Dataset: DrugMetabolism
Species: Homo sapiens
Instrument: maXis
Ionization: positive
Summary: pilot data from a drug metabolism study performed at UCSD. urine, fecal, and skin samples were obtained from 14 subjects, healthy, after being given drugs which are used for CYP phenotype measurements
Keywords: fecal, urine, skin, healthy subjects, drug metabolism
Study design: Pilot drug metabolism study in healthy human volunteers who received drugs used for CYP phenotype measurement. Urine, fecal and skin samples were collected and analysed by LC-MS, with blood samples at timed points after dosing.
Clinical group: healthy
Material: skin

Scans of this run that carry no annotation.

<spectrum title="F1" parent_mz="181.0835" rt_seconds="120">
<masses>90.9449 125.0570 127.0467 131.9723 132.0931 139.0340 141.9580 148.9611 151.0516 154.0924 159.9677 164.9382 178.0545 181.0824</masses>
<heights>6 6 7 10 7 6 13 6 7 9 16 6 7 100</heights>
</spectrum>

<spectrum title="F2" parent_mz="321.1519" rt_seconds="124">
<masses>143.0679 155.0343 175.0356 227.0739 233.1046 247.0214 253.1443 255.0750 261.0578 264.9810 271.0856 303.1374 319.1336 321.1535</masses>
<heights>4 5 6 4 9 4 4 4 5 4 4 49 4 100</heights>
</spectrum>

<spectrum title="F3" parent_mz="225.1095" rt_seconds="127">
<masses>119.0485 128.0536 147.1128 153.9616 161.1299 177.0541 185.9811 192.0362 200.9778 207.0957 208.9276 214.9327 223.0977 225.1092</masses>
<heights>2 2 2 2 3 2 2 3 3 4 3 2 2 100</heights>
</spectrum>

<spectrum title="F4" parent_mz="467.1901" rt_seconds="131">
<masses>157.0442 161.0938 220.9924 242.0817 247.0780 265.1188 277.0252 282.0797 321.0972 349.1224 376.1187 401.7277 431.0674 467.1923</masses>
<heights>6 6 6 7 9 12 8 6 8 11 8 10 9 100</heights>
</spectrum>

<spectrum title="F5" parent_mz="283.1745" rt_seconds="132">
<masses>89.0548 120.0344 133.0826 134.0825 150.0624 157.9852 177.1106 183.0334 209.0425 239.1502 263.0822 265.1425 267.1536 268.1363</masses>
<heights>100 13 69 12 11 11 29 12 10 15 12 14 11 12</heights>
</spectrum>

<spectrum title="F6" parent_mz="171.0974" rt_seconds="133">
<masses>99.0216 113.0909 122.0125 126.0226 138.0461 150.0557 152.0196 154.9666 159.0082 159.0499 160.0496 160.0734 160.9903 171.0960</masses>
<heights>5 8 5 6 5 16 9 9 5 6 6 5 9 100</heights>
</spectrum>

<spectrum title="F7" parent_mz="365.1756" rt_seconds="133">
<masses>105.0320 120.0705 168.0354 195.0516 209.1116 215.0528 233.0532 255.0956 288.0368 297.0917 309.1196 347.0904 347.1671 365.1776</masses>
<heights>4 3 5 7 4 3 4 4 4 4 4 3 35 100</heights>
</spectrum>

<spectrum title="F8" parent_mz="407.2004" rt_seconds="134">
<masses>137.0559 149.0556 200.9746 223.0914 233.9839 257.0786 268.0096 274.0424 308.0491 319.1054 332.0555 347.1664 370.9836 405.1202</masses>
<heights>9 13 13 23 8 8 8 8 11 9 9 100 9 8</heights>
</spectrum>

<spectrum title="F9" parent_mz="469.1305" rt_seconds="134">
<masses>163.0690 185.0869 226.0140 250.0961 261.1173 267.1620 294.1118 320.0713 402.0612 407.1362 407.1737 467.0647 467.1732 469.1332</masses>
<heights>10 14 9 10 9 9 10 9 16 10 9 10 9 100</heights>
</spectrum>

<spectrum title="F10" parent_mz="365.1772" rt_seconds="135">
<masses>99.0714 145.0804 182.0648 185.0833 197.0153 205.0152 207.0473 243.1002 285.0751 291.0781 294.0842 347.1673 363.1609 365.1724</masses>
<heights>4 4 6 26 5 5 8 7 8 5 18 26 17 100</heights>
</spectrum>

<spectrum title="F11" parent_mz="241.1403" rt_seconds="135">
<masses>95.0494 109.0213 123.0368 125.0888 128.9516 135.0766 164.0789 174.0295 194.0351 198.9666 202.8067 204.9936 219.0273 241.1389</masses>
<heights>18 8 7 8 8 8 7 10 8 9 13 8 11 100</heights>
</spectrum>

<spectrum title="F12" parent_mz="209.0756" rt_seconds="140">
<masses>99.0385 105.0318 135.0780 149.0589 149.0956 151.0773 163.1216 169.1165 170.9712 179.1102 185.0867 191.0887 192.1040 209.0744</masses>
<heights>5 12 5 18 8 5 5 7 4 5 5 8 4 100</heights>
</spectrum>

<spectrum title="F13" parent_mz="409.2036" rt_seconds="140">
<masses>161.0507 209.0775 209.1106 233.0589 235.0914 251.0431 278.1582 350.2325 365.1498 389.1692 391.1956 407.0639 407.1839 409.2047</masses>
<heights>6 18 7 7 8 6 8 6 8 7 20 8 14 100</heights>
</spectrum>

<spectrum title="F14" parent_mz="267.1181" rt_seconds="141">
<masses>153.0866 177.0200 186.0261 186.9607 188.0637 188.9249 195.0705 197.0739 199.9509 201.0033 207.0651 249.0643 250.1187 267.1192</masses>
<heights>7 9 10 9 9 8 9 10 10 8 10 9 10 100</heights>
</spectrum>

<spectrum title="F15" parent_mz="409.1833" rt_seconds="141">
<masses>233.0871 235.0828 241.1391 251.1171 274.0901 277.2280 303.0873 310.9974 323.0941 329.1569 347.1646 391.1979 407.1889 409.1833</masses>
<heights>11 9 7 7 8 6 6 6 7 6 5 20 13 100</heights>
</spectrum>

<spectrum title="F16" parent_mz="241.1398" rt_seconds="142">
<masses>99.0788 126.0508 136.1159 163.1097 173.0522 189.1353 195.0968 215.0229 217.0688 218.0725 218.9203 225.0945 239.0652 241.1396</masses>
<heights>6 14 5 11 7 7 5 6 6 7 5 6 9 100</heights>
</spectrum>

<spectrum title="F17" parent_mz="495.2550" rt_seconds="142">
<masses>184.0691 241.1387 244.0747 251.1264 267.1050 269.1360 279.1284 319.1333 402.7428 435.1805 435.2213 436.2267 437.2240 495.2517</masses>
<heights>8 13 11 77 8 14 19 11 9 15 100 42 10 15</heights>
</spectrum>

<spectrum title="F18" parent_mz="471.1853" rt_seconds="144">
<masses>155.0667 192.0728 209.0757 251.1222 253.0824 275.1022 283.1497 284.1524 301.0924 307.1134 425.0584 468.2442 469.2772 471.1841</masses>
<heights>6 6 9 6 6 5 31 5 5 6 5 8 5 100</heights>
</spectrum>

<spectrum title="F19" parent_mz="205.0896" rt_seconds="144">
<masses>123.0754 138.0416 139.0543 141.0872 146.9573 151.0678 159.0562 166.0510 181.0745 187.0886 189.1248 194.9844 197.0119 205.0891</masses>
<heights>14 9 10 12 14 18 13 10 10 13 11 10 21 100</heights>
</spectrum>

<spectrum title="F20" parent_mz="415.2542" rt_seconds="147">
<masses>87.0380 89.0548 131.0719 133.0837 167.0622 177.1095 221.1397 265.1627 283.0217 284.1674 309.1908 311.0808 327.2007 371.2327</masses>
<heights>8 100 9 91 8 58 23 11 6 7 6 7 10 16</heights>
</spectrum>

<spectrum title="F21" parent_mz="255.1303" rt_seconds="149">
<masses>99.0385 111.0768 141.0900 151.1075 190.9922 191.1291 195.0974 196.1023 197.0101 215.0863 216.0695 219.0963 230.0983 244.0614</masses>
<heights>15 9 9 9 7 8 100 8 7 8 11 8 10 10</heights>
</spectrum>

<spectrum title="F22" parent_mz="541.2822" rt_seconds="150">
<masses>181.0493 184.0575 225.1103 249.1114 267.1571 281.1384 283.1482 297.1317 305.0999 317.0502 337.1059 338.0778 539.1837 541.2809</masses>
<heights>9 10 28 16 37 33 40 15 8 8 65 8 31 100</heights>
</spectrum>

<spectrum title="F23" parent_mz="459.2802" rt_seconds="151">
<masses>87.0385 89.0542 91.0706 133.0822 134.0865 151.0361 177.1124 221.1359 251.1277 283.1805 327.1987 371.2280 415.2492 459.2835</masses>
<heights>7 70 6 100 8 7 53 14 7 8 7 8 8 62</heights>
</spectrum>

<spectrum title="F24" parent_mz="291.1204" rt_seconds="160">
<masses>102.0506 143.1044 151.1096 161.0390 161.0560 179.0667 186.0807 210.0832 212.0524 233.0744 266.9166 273.1055 289.1366 291.1205</masses>
<heights>5 8 5 5 8 6 5 5 6 6 5 8 5 100</heights>
</spectrum>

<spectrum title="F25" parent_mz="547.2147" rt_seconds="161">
<masses>183.0592 220.0934 221.1086 265.1370 267.1602 307.1526 319.1132 337.1068 338.1138 342.1537 362.1017 387.1392 545.1870 547.2176</masses>
<heights>8 9 8 19 12 33 8 100 16 11 8 8 19 94</heights>
</spectrum>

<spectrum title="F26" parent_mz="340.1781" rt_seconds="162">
<masses>102.0655 127.1201 163.0770 168.9543 225.0648 228.1010 237.1490 240.0804 285.1450 287.1344 315.0909 325.0934 338.1058 340.1764</masses>
<heights>5 6 12 5 6 5 6 6 6 5 6 5 71 100</heights>
</spectrum>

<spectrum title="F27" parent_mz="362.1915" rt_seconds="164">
<masses>165.1209 177.1085 188.0726 225.0497 259.1468 277.0663 298.1611 316.2199 319.2255 324.9866 327.2248 359.6841 360.1791 362.1918</masses>
<heights>3 3 4 3 3 3 3 3 4 3 3 6 3 100</heights>
</spectrum>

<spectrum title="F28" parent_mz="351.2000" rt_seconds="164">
<masses>105.0660 133.0811 171.1229 177.1097 188.1004 193.0471 210.1169 247.0759 279.9271 310.0916 328.0923 335.1857 349.1707 349.2015</masses>
<heights>12 22 11 15 26 18 20 19 11 100 11 13 24 20</heights>
</spectrum>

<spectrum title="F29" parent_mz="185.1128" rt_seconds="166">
<masses>96.0874 111.0375 115.0373 118.9975 121.1004 142.9610 145.0625 154.9581 160.8752 161.9603 163.1081 163.9387 167.1071 185.1130</masses>
<heights>5 4 4 4 11 4 4 4 3 4 6 4 4 100</heights>
</spectrum>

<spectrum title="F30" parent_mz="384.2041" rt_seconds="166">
<masses>83.0435 187.1010 209.0750 223.1237 237.1066 254.0155 267.1118 267.1606 268.1019 365.1794 368.8475 381.2445 382.1889 384.2038</masses>
<heights>4 4 4 3 4 4 5 3 6 4 4 5 12 100</heights>
</spectrum>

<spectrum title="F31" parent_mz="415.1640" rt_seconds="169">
<masses>89.0551 102.0676 133.0804 143.1031 144.0743 166.0899 177.1102 188.0984 220.0332 227.0593 245.0687 263.0803 413.2120 415.1628</masses>
<heights>38 13 25 12 19 16 23 23 21 16 62 85 35 100</heights>
</spectrum>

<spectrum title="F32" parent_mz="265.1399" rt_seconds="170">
<masses>139.0312 139.1057 147.1111 187.9836 191.7684 200.0626 200.0864 207.0972 209.0674 209.1140 247.0815 249.1403 250.1486 265.1407</masses>
<heights>1 1 1 1 1 1 1 2 1 4 1 2 1 100</heights>
</spectrum>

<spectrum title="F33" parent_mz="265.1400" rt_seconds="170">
<masses>121.0978 139.0756 141.0923 161.0399 185.1187 197.1144 207.1490 209.1159 211.0595 219.1166 231.0835 240.9647 249.1395 265.1397</masses>
<heights>1 1 1 1 1 1 1 8 1 1 1 1 3 100</heights>
</spectrum>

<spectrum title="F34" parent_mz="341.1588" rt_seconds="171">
<masses>105.0259 163.0748 167.0672 169.0475 170.0547 171.0601 173.0309 181.0467 315.1033 323.1442 339.1171 339.1774 339.2100 341.1635</masses>
<heights>11 22 8 83 100 8 8 10 9 8 11 21 26 18</heights>
</spectrum>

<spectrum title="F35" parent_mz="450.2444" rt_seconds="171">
<masses>89.0532 181.0283 209.1089 232.1278 265.1386 266.1368 267.1322 433.1858 439.2538 447.2342 447.7310 448.1840 448.2438 450.2442</masses>
<heights>3 2 2 3 5 3 4 3 4 4 6 2 7 100</heights>
</spectrum>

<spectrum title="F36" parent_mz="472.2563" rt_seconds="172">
<masses>133.0800 210.1049 225.1264 233.0808 265.1407 267.1115 298.1697 319.0906 461.1417 469.2409 469.7531 470.2749 470.7511 472.2552</masses>
<heights>4 2 2 3 7 2 3 3 3 7 8 2 3 100</heights>
</spectrum>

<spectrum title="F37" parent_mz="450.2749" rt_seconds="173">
<masses>87.0353 89.0557 102.0636 133.0835 155.0960 175.0950 177.1138 199.1206 210.0845 221.1339 243.1495 313.0988 333.1972 448.2254</masses>
<heights>58 100 31 30 30 44 46 46 30 30 30 37 30 29</heights>
</spectrum>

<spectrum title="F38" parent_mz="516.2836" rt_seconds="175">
<masses>89.0546 133.0817 144.0741 177.1103 233.0793 303.1252 307.1468 309.1674 313.1324 471.3684 505.2870 513.7717 513.8084 516.2837</masses>
<heights>9 6 3 4 6 3 5 4 3 3 6 5 3 100</heights>
</spectrum>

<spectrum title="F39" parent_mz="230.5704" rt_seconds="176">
<masses>105.0292 106.0334 149.0579 150.0616 160.9888 163.0244 178.9985 181.0350 197.0096 198.0167 207.0529 215.0223 216.0242 225.0621</masses>
<heights>100 4 17 19 17 14 21 11 46 4 22 35 4 16</heights>
</spectrum>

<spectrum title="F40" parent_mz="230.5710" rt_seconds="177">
<masses>105.0291 106.0326 145.0138 149.0571 150.0624 160.9897 163.0264 178.9989 181.0366 197.0100 198.0210 207.0522 215.0199 225.0634</masses>
<heights>100 13 6 18 10 15 9 15 13 36 4 22 48 19</heights>
</spectrum>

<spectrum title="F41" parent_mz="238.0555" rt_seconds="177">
<masses>105.0286 106.0342 121.0664 141.0879 149.0567 150.0599 182.9720 194.9746 196.9469 197.0100 211.0960 212.9812 221.1131 230.1179</masses>
<heights>100 9 6 5 62 9 14 11 6 6 12 22 11 5</heights>
</spectrum>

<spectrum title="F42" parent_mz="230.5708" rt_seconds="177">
<masses>105.0292 145.0141 149.0570 150.0633 151.0611 160.9875 163.0278 179.0013 181.0357 197.0116 207.0505 215.0206 216.0274 225.0638</masses>
<heights>100 9 27 7 6 19 26 24 12 35 21 34 12 16</heights>
</spectrum>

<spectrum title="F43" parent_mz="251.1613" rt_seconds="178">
<masses>81.0648 95.0795 132.0850 166.0754 173.0946 196.0799 200.0185 207.8203 217.9987 223.0945 229.0393 229.0779 247.0825 251.1614</masses>
<heights>2 2 2 2 3 3 3 3 2 3 2 3 4 100</heights>
</spectrum>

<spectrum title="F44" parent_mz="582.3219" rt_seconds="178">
<masses>166.0875 181.0444 188.0997 265.1450 267.1581 337.1052 337.1752 351.1785 571.3312 579.3087 579.3611 579.8547 580.3563 582.3239</masses>
<heights>4 2 3 4 6 4 3 3 3 6 3 4 4 100</heights>
</spectrum>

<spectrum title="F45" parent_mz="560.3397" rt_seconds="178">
<masses>80.0480 89.0544 102.0639 133.0812 146.0941 155.0960 177.1092 199.1260 221.1356 233.0765 335.1788 349.1666 349.1932 351.1762</masses>
<heights>19 74 55 100 20 28 81 52 30 40 32 32 20 78</heights>
</spectrum>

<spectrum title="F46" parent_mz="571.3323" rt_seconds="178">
<masses>89.0545 133.0843 166.0909 177.1105 181.0462 184.0716 188.1004 210.1160 232.1282 363.1780 365.1345 365.1885 568.3067 569.3183</masses>
<heights>38 19 16 36 22 29 19 29 24 24 100 17 22 40</heights>
</spectrum>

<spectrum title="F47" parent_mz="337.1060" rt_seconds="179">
<masses>151.0648 151.1121 173.0917 183.0995 185.0918 221.0798 264.1134 275.1790 279.1140 318.1718 319.1488 319.1878 335.1815 337.1045</masses>
<heights>1 1 1 1 1 2 1 1 1 1 1 1 22 100</heights>
</spectrum>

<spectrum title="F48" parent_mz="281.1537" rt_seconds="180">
<masses>107.0460 108.0497 121.0590 133.0620 134.0652 145.0621 147.0760 171.0612 187.1097 188.1116 237.0235 264.1467 265.1419 281.1566</masses>
<heights>91 10 16 76 11 7 60 9 94 8 9 14 14 100</heights>
</spectrum>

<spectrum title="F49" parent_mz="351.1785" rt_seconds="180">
<masses>221.0639 229.1144 235.0931 236.1000 249.1050 250.0962 277.1014 278.1085 293.1349 294.1303 333.1570 349.1235 349.1610 351.1782</masses>
<heights>4 5 60 8 4 4 9 4 40 9 5 5 22 100</heights>
</spectrum>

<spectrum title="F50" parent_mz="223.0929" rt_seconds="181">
<masses>95.0483 106.9758 137.0562 149.0895 150.0522 152.0354 165.0923 170.0594 172.9918 177.9524 180.0035 189.1265 201.0922 223.0959</masses>
<heights>8 10 10 7 7 10 8 14 8 9 8 9 12 100</heights>
</spectrum>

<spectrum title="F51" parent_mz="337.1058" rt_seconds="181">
<masses>95.0525 111.0407 127.0712 172.0914 183.1203 187.0983 197.1124 257.0769 258.1074 319.1702 335.1456 335.1844 335.2471 337.1048</masses>
<heights>1 1 1 1 1 1 1 1 1 1 2 24 1 100</heights>
</spectrum>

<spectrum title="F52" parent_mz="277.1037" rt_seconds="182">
<masses>99.0755 105.0281 155.0862 183.0949 184.0704 193.0859 213.9213 232.1740 259.1670 261.1098 261.1510 267.1252 268.1083 277.1044</masses>
<heights>5 3 3 3 3 3 4 3 3 3 6 3 4 100</heights>
</spectrum>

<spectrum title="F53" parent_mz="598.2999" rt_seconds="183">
<masses>87.0422 133.0468 184.0704 211.1039 307.1691 308.1699 337.1031 338.1003 349.1810 361.1884 579.2814 595.3425 596.3379 598.2943</masses>
<heights>8 10 92 9 31 10 13 8 23 9 9 19 12 100</heights>
</spectrum>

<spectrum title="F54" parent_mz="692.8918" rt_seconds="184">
<masses>207.1329 261.1435 349.1675 369.2352 379.1865 381.2204 385.1688 393.1598 642.3829 686.3563 689.4049 689.9001 691.3296 692.8837</masses>
<heights>32 23 26 25 26 23 25 25 27 22 33 41 27 100</heights>
</spectrum>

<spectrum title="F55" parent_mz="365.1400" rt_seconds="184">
<masses>81.0678 183.1011 204.1187 209.1181 226.1038 305.1536 307.1188 321.1703 332.1476 333.1549 345.2470 363.1814 363.2149 365.1359</masses>
<heights>2 3 2 2 3 2 2 2 5 3 2 14 14 100</heights>
</spectrum>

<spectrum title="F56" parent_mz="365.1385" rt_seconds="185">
<masses>163.0753 206.0883 217.0724 218.0769 228.1447 230.0766 247.0729 291.1548 332.1454 333.1563 347.1830 349.1930 363.1823 365.1359</masses>
<heights>2 3 2 2 2 3 3 2 16 4 2 2 10 100</heights>
</spectrum>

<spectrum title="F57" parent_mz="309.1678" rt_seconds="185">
<masses>113.0993 137.0942 167.0612 167.1047 170.0686 207.1360 227.0340 245.0481 267.0989 273.1896 292.2087 307.1505 307.1819 309.1685</masses>
<heights>5 5 5 8 5 6 8 12 24 5 6 14 13 100</heights>
</spectrum>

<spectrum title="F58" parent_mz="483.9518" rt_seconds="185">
<masses>123.0317 133.0821 144.0706 260.1016 407.2121 408.1528 417.1138 475.2786 481.2054 481.2446 481.2796 482.2080 482.2558 482.2746</masses>
<heights>33 33 50 58 41 45 30 36 64 74 99 55 90 100</heights>
</spectrum>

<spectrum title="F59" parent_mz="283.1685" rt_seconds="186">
<masses>107.0449 135.0761 157.0699 189.1268 190.1325 191.0582 192.0803 210.0735 212.0803 215.0927 241.9106 243.0894 260.0617 265.1693</masses>
<heights>100 8 6 27 7 7 6 8 10 6 6 7 6 8</heights>
</spectrum>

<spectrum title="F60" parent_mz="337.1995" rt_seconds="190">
<masses>157.1110 167.1035 203.1516 221.1162 237.1366 252.1025 291.1521 313.0526 319.1132 323.1199 335.1324 335.1825 335.2234 337.1981</masses>
<heights>3 2 2 2 2 3 3 3 2 3 10 37 3 100</heights>
</spectrum>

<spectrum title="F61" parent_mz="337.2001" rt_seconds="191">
<masses>153.1605 161.0191 233.1117 249.1091 293.1665 295.1857 296.1221 299.1999 309.1381 317.2156 321.1971 326.3139 335.1825 337.1989</masses>
<heights>3 2 2 2 3 2 2 3 2 2 3 2 21 100</heights>
</spectrum>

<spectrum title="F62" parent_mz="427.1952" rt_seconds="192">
<masses>107.0766 123.0429 123.0782 156.0174 165.0909 179.1057 241.1101 351.2085 379.2078 381.2200 423.1043 425.2080 425.2548 427.1917</masses>
<heights>15 11 19 11 11 21 11 16 12 13 14 33 70 100</heights>
</spectrum>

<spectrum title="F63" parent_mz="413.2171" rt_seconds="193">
<masses>125.0956 149.0564 175.1538 209.1191 259.0597 305.1746 367.1833 379.2545 393.2296 411.1751 411.2015 411.2327 411.2629 413.2181</masses>
<heights>9 12 10 15 10 11 26 11 12 18 12 17 12 100</heights>
</spectrum>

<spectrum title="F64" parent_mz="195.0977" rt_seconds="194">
<masses>97.0644 97.9860 101.0573 123.0748 135.0389 135.1082 149.1321 154.9591 159.0613 172.9790 174.0541 179.0671 193.0934 195.0986</masses>
<heights>5 6 6 6 8 7 6 6 8 8 5 7 6 100</heights>
</spectrum>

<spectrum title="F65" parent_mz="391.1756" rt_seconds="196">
<masses>177.1262 189.1124 217.1477 227.1243 233.0830 277.1398 307.1641 355.2100 373.2208 374.2220 375.2176 389.1229 389.1904 391.1734</masses>
<heights>11 17 12 13 11 13 13 12 39 13 17 11 65 100</heights>
</spectrum>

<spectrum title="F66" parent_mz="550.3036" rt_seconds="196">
<masses>133.0830 233.0750 234.0779 303.1474 335.1812 337.1044 338.1076 351.2091 435.2407 547.2260 547.2709 547.3226 547.3803 548.3137</masses>
<heights>18 10 12 9 14 100 41 10 13 15 15 20 12 12</heights>
</spectrum>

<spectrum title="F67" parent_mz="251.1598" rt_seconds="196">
<masses>121.0938 135.1179 160.9499 161.0772 200.0648 205.0927 217.0162 229.1108 232.0788 233.1533 235.1317 235.1579 245.1460 251.1606</masses>
<heights>5 5 10 5 5 6 6 6 7 7 10 8 5 100</heights>
</spectrum>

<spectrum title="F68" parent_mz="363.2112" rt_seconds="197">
<masses>118.9193 137.0540 179.0629 215.9843 231.0423 248.1001 249.1398 285.1506 286.1382 303.1490 323.1569 361.1661 361.1919 363.2163</masses>
<heights>10 12 14 11 12 12 19 16 12 16 10 23 15 100</heights>
</spectrum>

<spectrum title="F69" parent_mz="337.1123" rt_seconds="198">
<masses>127.0664 149.0567 182.1579 192.0655 218.0912 250.1521 251.2529 254.1124 275.2111 281.0396 291.1958 307.1693 317.1848 335.1807</masses>
<heights>4 7 4 4 4 5 5 4 4 4 4 5 6 100</heights>
</spectrum>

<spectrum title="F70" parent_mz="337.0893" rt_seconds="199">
<masses>163.0674 192.1241 196.9437 197.0089 200.9986 217.0023 219.0589 253.0176 261.1093 277.0591 298.0167 301.1945 317.2117 335.1822</masses>
<heights>7 6 6 6 7 7 15 13 7 8 7 7 8 100</heights>
</spectrum>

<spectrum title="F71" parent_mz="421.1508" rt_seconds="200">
<masses>175.0993 180.9895 213.1159 227.1262 231.1208 245.1352 335.0977 375.2262 383.2039 401.2163 402.2144 419.1648 419.2396 421.1506</masses>
<heights>22 12 17 47 15 31 11 10 18 25 11 27 49 100</heights>
</spectrum>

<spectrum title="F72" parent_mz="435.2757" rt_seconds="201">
<masses>83.0433 188.0245 280.2033 319.1502 321.1367 333.1738 336.1819 370.1932 389.2026 401.2143 433.1604 433.2240 433.2564 435.2712</masses>
<heights>3 3 4 4 3 4 3 4 4 8 4 34 35 100</heights>
</spectrum>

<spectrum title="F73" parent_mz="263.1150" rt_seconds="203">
<masses>206.0981 261.1092 263.1167</masses>
<heights>3 100 29</heights>
</spectrum>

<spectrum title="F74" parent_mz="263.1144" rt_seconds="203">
<masses>261.1095 263.1137</masses>
<heights>100 29</heights>
</spectrum>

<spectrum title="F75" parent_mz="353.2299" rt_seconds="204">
<masses>165.1044 167.0700 195.0991 209.1188 221.1112 225.1575 250.1497 258.1006 311.0867 333.2091 335.1825 351.1752 351.2130 353.2310</masses>
<heights>2 2 3 2 1 1 2 2 1 2 2 3 12 100</heights>
</spectrum>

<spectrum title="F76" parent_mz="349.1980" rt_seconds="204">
<masses>95.0427 95.0820 123.0435 125.0918 161.1325 173.1179 277.2128 283.1630 285.0691 295.2194 347.1462 347.1769 347.2305 349.1982</masses>
<heights>2 2 2 2 2 11 4 2 3 3 28 10 2 100</heights>
</spectrum>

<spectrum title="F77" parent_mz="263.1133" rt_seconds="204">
<masses>140.0762 188.0667 239.0729 247.1658 250.0880 261.1096 261.1538 263.1164</masses>
<heights>2 3 2 2 2 100 3 33</heights>
</spectrum>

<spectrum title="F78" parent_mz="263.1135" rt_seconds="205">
<masses>253.0150 261.1077 263.1152</masses>
<heights>4 100 44</heights>
</spectrum>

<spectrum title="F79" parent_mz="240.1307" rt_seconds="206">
<masses>105.0290 117.0871 123.0399 163.0726 164.0764</masses>
<heights>27 11 2 100 9</heights>
</spectrum>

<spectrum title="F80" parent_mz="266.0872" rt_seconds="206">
<masses>105.0299 123.0390 155.1012 163.0736 163.1132 165.0196 176.0812 200.9847 207.1017 211.9606 212.9879 213.1627 215.8969 253.0140</masses>
<heights>71 13 8 36 9 8 9 8 8 9 25 8 9 100</heights>
</spectrum>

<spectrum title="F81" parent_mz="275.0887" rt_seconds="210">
<masses>141.0886 147.0227 151.0722 184.0926 189.0931 191.0552 217.0817 218.1072 221.0003 236.1289 254.1198 256.1285 267.1291 275.0888</masses>
<heights>4 4 4 7 5 4 5 5 5 7 5 4 5 100</heights>
</spectrum>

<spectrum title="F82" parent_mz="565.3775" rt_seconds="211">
<masses>125.0884 171.0966 249.1134 251.1673 289.1383 331.1571 337.1061 338.1001 361.2065 407.2087 447.2705 562.3441 563.2888 563.3531</masses>
<heights>7 8 9 8 7 10 35 9 7 7 14 15 26 100</heights>
</spectrum>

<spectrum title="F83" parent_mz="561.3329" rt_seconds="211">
<masses>125.0923 128.1154 233.0739 253.1950 261.1064 265.0984 317.1756 337.1067 338.1187 349.1996 362.1983 407.6987 559.3251 561.3346</masses>
<heights>18 15 31 13 24 22 17 50 14 17 13 13 100 91</heights>
</spectrum>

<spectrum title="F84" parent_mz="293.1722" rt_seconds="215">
<masses>100.0420 107.0760 123.0357 152.1123 165.0868 165.1177 175.1105 177.0892 191.0998 205.1026 235.1326 248.0783 276.2076 293.1759</masses>
<heights>11 9 14 12 12 12 10 12 11 11 28 8 9 100</heights>
</spectrum>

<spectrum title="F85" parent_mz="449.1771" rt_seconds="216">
<masses>135.0768 143.1052 181.1257 227.1254 231.1314 241.1403 245.1371 249.1121 429.2589 430.2489 446.2566 447.2324 447.2794 449.1795</masses>
<heights>7 6 7 7 7 15 7 9 13 14 9 31 22 100</heights>
</spectrum>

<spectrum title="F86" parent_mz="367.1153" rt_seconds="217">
<masses>180.9860 227.1018 234.0995 237.1080 251.1574 268.0611 281.1814 287.1983 291.1571 338.1968 365.1353 365.1953 365.2337 367.1141</masses>
<heights>4 4 5 4 4 5 4 7 5 4 100 7 17 9</heights>
</spectrum>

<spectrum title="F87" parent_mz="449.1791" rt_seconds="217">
<masses>133.0582 191.1020 193.1206 227.1292 234.0830 241.1399 245.1402 333.0946 411.2407 429.2547 447.1926 447.2351 447.2765 449.1789</masses>
<heights>3 2 3 6 3 3 6 3 3 8 3 7 7 100</heights>
</spectrum>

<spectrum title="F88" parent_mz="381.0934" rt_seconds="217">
<masses>121.0985 127.1103 133.0817 149.0546 168.0821 186.1002 233.0766 277.0881 314.6714 355.1819 362.6864 379.1864 379.2193 381.0938</masses>
<heights>5 6 6 9 6 6 22 6 9 7 6 9 12 100</heights>
</spectrum>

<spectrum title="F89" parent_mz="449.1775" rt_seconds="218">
<masses>125.0939 133.0759 191.1038 226.1263 279.1565 295.0862 329.1684 333.0912 334.1000 351.2299 353.0789 447.2327 447.2698 449.1781</masses>
<heights>4 2 3 2 2 2 3 3 2 2 2 11 7 100</heights>
</spectrum>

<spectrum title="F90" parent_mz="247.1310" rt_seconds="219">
<masses>95.0803 113.1000 146.0996 171.9888 172.0627 174.9855 175.0263 184.0296 185.0494 225.0968 225.1353 231.0461 243.0964 247.1309</masses>
<heights>10 13 12 11 9 10 15 9 8 10 11 9 9 100</heights>
</spectrum>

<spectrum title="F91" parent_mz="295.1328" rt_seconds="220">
<masses>109.0947 121.0971 131.0458 149.0943 155.1075 163.1073 183.0979 211.0735 212.0775 237.0932 275.2018 277.2173 279.2403 293.1824</masses>
<heights>17 16 15 16 14 16 14 100 28 13 16 18 23 24</heights>
</spectrum>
